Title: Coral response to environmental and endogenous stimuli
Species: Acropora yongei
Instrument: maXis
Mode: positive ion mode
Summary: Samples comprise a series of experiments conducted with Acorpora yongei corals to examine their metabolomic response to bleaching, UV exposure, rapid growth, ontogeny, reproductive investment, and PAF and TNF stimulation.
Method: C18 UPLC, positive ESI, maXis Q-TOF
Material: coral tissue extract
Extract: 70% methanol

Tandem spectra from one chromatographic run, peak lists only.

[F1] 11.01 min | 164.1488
mz,intensity
135.1030,100
134.0947,68
148.1123,21
149.1194,20
120.0795,16
136.1094,13
121.0861,10
107.0696,6
146.0905,6
106.0643,5
148.1436,4
150.1307,4
122.0860,4
160.1046,3

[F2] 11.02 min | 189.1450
mz,intensity
134.0948,100
149.1184,39
189.1414,24
160.1097,23
150.1230,20
135.1010,15
120.0779,13
174.1283,13
107.0853,11
145.0880,10
106.9042,9
133.0875,9
132.0838,9
174.0994,9

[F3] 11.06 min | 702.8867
mz,intensity
226.9509,100
294.9359,38
362.9221,36
158.9628,29
430.9171,17
700.5536,13
90.9734,10
415.8869,9
314.0840,9
252.9659,9
336.9153,8
319.2012,8
218.9240,8
289.1011,8

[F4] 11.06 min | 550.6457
mz,intensity
226.9480,100
257.1167,83
158.9613,79
548.4889,74
319.2581,72
413.2733,70
414.2853,70
236.1251,66
239.1593,65
429.3592,63
298.3441,62
431.2665,61
349.1721,56
437.8463,55

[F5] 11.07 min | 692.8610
mz,intensity
226.9514,100
352.8946,46
422.8808,34
430.9135,27
420.8891,25
218.9226,24
336.9297,24
488.8779,23
309.1690,21
158.9594,20
159.9691,20
353.9223,20
286.8990,18
491.1701,17

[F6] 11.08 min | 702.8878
mz,intensity
226.9503,100
158.9656,21
294.9383,17
362.9231,14
430.9202,9
699.4385,6
364.9324,5
432.9179,5
200.9568,5
328.8959,5
314.2362,5
628.8345,5
331.2353,5
480.0579,5

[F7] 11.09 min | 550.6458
mz,intensity
313.1752,100
158.9627,90
324.8624,86
213.1618,74
298.9189,71
109.0638,65
122.1019,63
413.2578,60
393.2964,57
226.9498,56
277.2766,55
414.2658,54
291.1898,52
162.9458,49

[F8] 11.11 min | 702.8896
mz,intensity
226.9512,100
294.9404,29
362.9276,29
430.9182,16
158.9648,13
227.9577,11
430.7193,8
227.0050,7
174.9395,7
404.2904,7
487.4131,7
660.2617,6
496.0054,6
428.0923,6

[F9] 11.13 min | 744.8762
mz,intensity
226.9536,100
404.9124,55
336.9287,46
540.8886,40
472.9017,39
362.9341,30
294.9433,23
158.9675,21
336.9708,18
572.5031,16
451.1208,16
101.0960,15
179.0714,15
537.9126,15

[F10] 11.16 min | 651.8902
mz,intensity
226.9496,100
175.9494,36
158.9631,29
243.9413,26
294.9372,24
336.9194,23
379.0885,19
383.0667,18
310.9198,18
107.9656,17
394.8848,17
270.9838,16
242.9394,16
462.8727,16

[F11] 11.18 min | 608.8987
mz,intensity
200.9526,100
336.9275,57
226.9513,35
270.9780,24
268.9437,22
106.9518,18
133.9802,16
201.9662,14
276.1638,14
203.0648,14
270.0335,14
287.0913,14
134.9987,14
265.9567,14

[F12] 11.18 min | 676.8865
mz,intensity
200.9520,100
336.9236,72
226.9481,21
270.9755,18
268.9358,12
401.8871,12
362.9329,12
539.4426,12
243.9382,11
478.9068,11
336.1499,11
158.9627,11
135.0096,10
221.1175,10

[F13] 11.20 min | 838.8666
mz,intensity
362.9295,100
226.9499,98
430.9149,58
294.9408,32
158.9642,25
498.9028,18
270.9996,17
140.0675,14
567.4487,13
704.9077,13
366.3063,12
446.8885,12
634.8529,12
659.9223,12

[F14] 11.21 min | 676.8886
mz,intensity
336.9267,100
200.9532,53
472.9074,50
226.9498,50
404.9128,43
540.8925,23
430.9231,22
281.1376,17
674.3667,16
505.8656,16
330.1027,16
268.9428,15
201.9607,15
405.9115,15

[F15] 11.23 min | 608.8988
mz,intensity
200.9514,100
226.9484,32
158.9622,25
497.2755,17
200.9891,17
421.2164,16
351.8174,15
129.9858,14
328.3505,13
251.0922,13
268.9659,13
305.1717,12
336.9210,12
135.0012,12

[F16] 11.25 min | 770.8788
mz,intensity
226.9528,100
362.9286,44
430.9127,29
294.9428,18
158.9652,16
363.9334,10
227.9564,9
527.7869,7
197.0785,7
216.9187,7
431.9388,6
445.3390,6
336.9294,6
568.9119,6

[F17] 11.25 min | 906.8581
mz,intensity
430.9174,100
226.9527,73
362.9300,58
566.8871,55
498.9109,47
294.9417,34
634.8868,26
431.9229,18
769.8151,18
158.9627,16
120.9900,15
480.8407,15
433.0273,14
563.8251,14

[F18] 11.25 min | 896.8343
mz,intensity
226.9523,100
379.9194,29
294.9423,28
430.9121,27
352.9021,26
421.9096,26
555.2639,22
410.2025,21
362.9065,20
336.9418,19
498.9120,19
557.8959,18
580.7979,18
420.8868,18

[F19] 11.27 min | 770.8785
mz,intensity
226.9525,100
362.9287,67
430.9197,27
158.9636,23
294.9414,14
295.9446,10
90.9854,9
311.0145,9
704.5358,8
767.8403,8
227.9546,7
418.2186,7
216.9336,7
497.0571,7

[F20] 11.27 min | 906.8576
mz,intensity
226.9517,100
430.9177,91
362.9271,65
498.9048,41
634.8718,30
499.9308,24
352.8995,23
294.9424,22
499.9022,22
497.0216,18
158.9656,17
378.9235,17
638.0037,17
363.9322,17

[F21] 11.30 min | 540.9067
mz,intensity
200.9527,100
203.0679,20
135.0006,19
270.9765,19
200.9916,18
462.2692,18
129.9852,17
133.9896,17
226.9592,17
197.0777,16
298.9120,16
317.1463,16
323.0677,16
221.9679,15

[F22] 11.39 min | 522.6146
mz,intensity
171.0587,100
519.5030,88
230.9330,84
463.2390,82
361.1312,79
293.1683,74
226.9641,72
200.9653,71
363.2977,71
90.9769,68
177.0793,68
184.8861,67
322.1405,63
372.1707,63

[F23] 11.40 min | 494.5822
mz,intensity
158.9650,100
226.9509,58
337.2298,56
251.1200,50
137.0751,48
419.2326,47
246.9837,46
231.0903,45
294.0652,39
349.2046,37
357.1522,37
386.1833,37
492.2455,36
492.3132,33

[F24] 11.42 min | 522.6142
mz,intensity
520.5790,100
135.0080,90
351.1974,87
252.1336,71
487.3305,71
520.3112,66
301.2069,65
303.1477,63
200.9485,62
506.5350,61
270.3132,60
352.9488,60
413.2522,60
275.2016,57

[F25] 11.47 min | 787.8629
mz,intensity
226.9505,100
158.9613,38
243.9410,29
200.9489,27
447.9081,26
498.8967,24
379.9222,22
362.9207,20
430.9136,20
456.8544,19
431.9280,19
294.9348,17
378.9045,17
227.9583,17

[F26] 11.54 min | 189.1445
mz,intensity
134.0938,100
149.1189,59
159.0937,24
173.1075,19
150.1204,18
160.1107,18
174.1264,17
135.0980,15
121.0943,11
109.0759,11
146.0871,11
148.1143,11
171.1007,9
120.0758,9

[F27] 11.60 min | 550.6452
mz,intensity
484.8216,100
547.3415,79
493.3689,75
413.2812,71
107.9668,61
218.9092,61
492.8607,61
132.9868,58
201.9517,58
366.9036,58
380.2392,58
333.1207,55
298.9114,54
491.3066,54

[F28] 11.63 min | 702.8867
mz,intensity
226.9514,100
362.9242,23
158.9628,15
294.9395,15
227.9489,9
430.9102,8
321.8633,6
395.0031,6
295.9350,5
498.8930,5
657.6179,5
243.9384,5
363.9294,5
641.8314,5

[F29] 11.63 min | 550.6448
mz,intensity
226.9482,100
150.1298,78
548.2752,67
140.9567,60
548.4849,57
417.2970,52
482.2622,52
232.9253,50
424.3394,47
547.5950,47
348.8975,46
201.1270,44
343.2183,44
352.8939,44

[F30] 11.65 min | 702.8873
mz,intensity
226.9518,100
362.9243,29
294.9389,26
430.9172,19
158.9634,13
559.5073,8
327.2307,7
394.8808,6
224.9639,6
699.6125,6
227.9522,6
293.1357,6
301.9062,5
493.8698,5

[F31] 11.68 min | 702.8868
mz,intensity
226.9517,100
158.9620,38
294.9419,20
362.9243,14
227.9587,12
430.9181,9
363.9307,7
638.8543,6
362.8513,6
420.9144,5
275.1659,5
640.8334,5
172.9778,5
216.9204,5

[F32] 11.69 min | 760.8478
mz,intensity
226.9498,100
352.8977,35
200.9503,29
216.9230,28
420.8846,22
294.9420,21
354.8897,20
430.9151,19
158.9640,19
430.9507,16
421.9399,15
336.9251,15
362.9261,15
418.9259,12

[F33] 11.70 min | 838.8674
mz,intensity
226.9498,100
430.9106,52
362.9240,46
498.8999,28
158.9607,19
294.9388,17
431.9150,11
702.8608,11
282.1047,9
439.1412,8
200.9478,8
175.1198,8
243.9561,7
404.9073,7

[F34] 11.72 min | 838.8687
mz,intensity
430.9146,100
362.9267,70
226.9512,61
294.9376,51
498.8967,25
158.9636,21
363.9250,15
566.8965,13
634.8657,13
567.8940,12
79.9489,11
401.9382,11
770.8259,11
163.0698,11

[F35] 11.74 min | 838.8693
mz,intensity
226.9492,100
430.9133,67
362.9241,59
158.9635,35
294.9362,30
432.9129,23
498.8994,20
340.1486,17
582.8759,16
564.8741,14
568.8923,14
499.8999,13
259.0437,13
567.8864,13

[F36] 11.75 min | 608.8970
mz,intensity
200.9506,100
336.9254,43
270.9760,38
226.9485,35
158.9616,35
268.9379,27
202.9903,19
295.2470,18
90.9864,16
404.9076,15
416.0397,15
476.2171,15
129.9922,15
393.2785,15

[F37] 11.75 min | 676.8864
mz,intensity
404.9161,100
200.9545,77
472.8971,60
336.9245,58
226.9460,48
362.9280,45
268.9596,34
270.9742,23
150.1266,22
608.8649,21
158.9640,20
535.9792,19
479.3405,18
612.2778,18

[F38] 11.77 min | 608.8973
mz,intensity
200.9508,100
336.9237,15
226.9482,13
249.1637,11
342.8682,11
272.0229,10
158.9622,9
322.1205,9
400.9881,9
362.1621,8
147.0593,8
412.0647,8
268.9364,8
357.0421,8

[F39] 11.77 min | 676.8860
mz,intensity
200.9508,100
336.9253,60
226.9481,49
404.9067,22
139.0314,17
337.9406,17
135.0083,16
249.1637,16
197.9706,16
201.9515,16
370.3162,15
202.9806,15
270.9770,15
158.9598,13

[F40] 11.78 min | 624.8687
mz,intensity
226.9501,100
216.9220,96
200.9514,52
158.9616,36
352.8984,29
285.1226,20
266.1629,20
218.9162,20
620.8828,19
336.9280,19
285.0252,18
274.8564,18
190.9247,18
219.0916,18

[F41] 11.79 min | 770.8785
mz,intensity
226.9487,100
362.9233,31
294.9368,22
430.9120,12
498.8916,10
566.8785,7
431.9161,7
158.9643,6
677.8109,6
216.9283,6
291.9140,6
221.1155,6
564.8477,6
610.7000,6

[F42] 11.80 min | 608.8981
mz,intensity
200.9492,100
226.9492,32
265.9576,18
158.9606,17
355.0640,14
336.9258,13
268.9921,11
605.4684,11
203.0290,11
243.9329,11
430.9158,11
239.0896,10
295.9401,10
565.2892,10

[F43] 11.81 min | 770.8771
mz,intensity
226.9501,100
362.9276,39
430.9124,35
294.9375,26
242.9219,14
158.9603,12
431.9225,11
394.8904,9
295.9451,8
270.0390,8
336.9190,8
481.2116,8
227.9560,7
404.9141,7

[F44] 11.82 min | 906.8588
mz,intensity
362.9227,100
226.9502,92
498.9001,53
430.9124,49
294.9304,43
431.9226,25
499.9065,25
566.8882,24
634.8768,21
538.8629,19
342.1225,17
158.9661,17
181.9481,15
285.9280,15

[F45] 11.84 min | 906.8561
mz,intensity
430.9126,100
226.9518,60
362.9252,40
498.9025,39
566.8951,33
431.9212,18
634.8595,15
364.9768,13
556.8722,13
294.9398,12
488.8565,12
217.1135,12
432.9496,11
808.8058,11

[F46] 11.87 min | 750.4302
mz,intensity
709.3748,100
710.3786,82
711.3790,76
226.9502,21
158.9618,18
200.9514,16
712.3777,16
270.9823,16
521.3153,11
393.3228,10
254.9033,10
472.8998,10
237.1167,9
406.8649,9

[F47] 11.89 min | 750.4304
mz,intensity
709.3763,100
711.3841,73
710.3786,72
226.9498,38
712.3887,23
336.9269,14
270.9691,9
326.8983,8
709.6685,8
421.8860,8
473.8107,8
271.9758,8
393.3001,8
404.9322,7

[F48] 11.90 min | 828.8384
mz,intensity
226.9500,100
362.9307,45
488.8644,35
200.9551,29
404.9153,29
216.9269,26
422.8842,26
352.9007,25
421.8930,22
420.8858,20
498.8976,20
271.9790,18
558.8370,18
132.9843,18

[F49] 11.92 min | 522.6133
mz,intensity
200.9487,100
205.1229,57
226.9495,55
173.1346,53
270.3110,53
164.0803,51
233.1139,49
394.2943,49
393.1451,47
385.1754,45
231.0907,44
243.9408,40
363.2414,37
463.2697,37

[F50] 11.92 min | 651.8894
mz,intensity
226.9506,100
243.9370,63
158.9634,31
128.9554,18
200.9487,18
314.1929,17
378.9378,17
351.1790,16
243.9781,14
363.2110,14
336.9306,14
265.9605,14
379.9361,13
649.3337,13

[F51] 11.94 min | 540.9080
mz,intensity
200.9534,100
185.1518,18
226.9465,18
129.9858,15
132.9904,15
229.0472,15
133.9870,13
538.3516,13
201.9605,13
296.1205,13
357.1643,13
210.1126,12
270.9872,12
130.9861,12

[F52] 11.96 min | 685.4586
mz,intensity
226.9497,100
683.6374,34
683.4210,33
158.9633,28
270.9695,25
678.9207,25
239.0793,23
233.1619,22
335.9746,22
315.2030,22
374.0708,21
420.8857,21
200.9589,21
586.5304,21

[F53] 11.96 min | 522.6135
mz,intensity
268.9421,100
461.2164,95
407.2067,86
252.9627,84
298.3578,84
364.2629,84
226.9408,81
184.8947,71
413.2692,69
520.2077,69
233.9192,65
385.2267,65
439.1965,65
387.2802,63

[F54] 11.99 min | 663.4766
mz,intensity
551.3267,100
607.3958,66
495.2676,43
158.9628,28
552.3329,28
608.3881,27
226.9517,22
434.8994,17
430.9066,17
496.2714,17
135.0005,16
336.9265,15
399.2069,15
200.9511,14

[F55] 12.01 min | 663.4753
mz,intensity
551.3268,100
607.3919,94
496.2714,76
552.3294,71
495.2607,64
608.3842,36
439.2033,28
226.9494,23
200.9543,20
346.2925,20
495.0107,19
420.8983,18
497.2849,18
158.9632,18

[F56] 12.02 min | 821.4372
mz,intensity
685.4337,100
686.4342,73
158.9659,29
226.9503,27
685.2936,15
156.1535,15
259.9456,14
152.1261,14
264.9267,14
410.8657,13
377.1915,12
200.9491,12
689.4679,12
502.8880,12

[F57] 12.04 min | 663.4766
mz,intensity
551.3266,100
607.3813,45
553.3348,33
496.2646,30
552.3287,27
495.2579,22
226.9489,20
158.9632,19
551.4507,16
608.3951,15
336.9286,14
551.6143,14
346.8765,13
200.9530,12

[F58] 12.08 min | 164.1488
mz,intensity
135.1047,100
134.0968,66
149.1196,35
120.0820,26
148.1128,18
136.1083,15
121.0877,11
150.1242,7
107.0735,7
91.0558,4
134.0701,4
162.1293,4
119.0573,4
151.1250,4

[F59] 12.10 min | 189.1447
mz,intensity
134.0959,100
149.1191,46
160.1136,21
174.1302,19
150.1281,19
151.1230,18
135.0978,16
130.0684,13
159.0903,13
156.0824,12
119.0757,12
161.1175,10
119.9677,10
145.0917,10

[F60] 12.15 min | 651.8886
mz,intensity
158.9638,100
226.9530,78
243.9421,36
217.1290,21
294.9376,20
311.1219,20
530.8435,20
200.9591,18
310.9276,18
315.9391,18
242.9305,18
517.2853,18
175.9559,16
227.9524,16
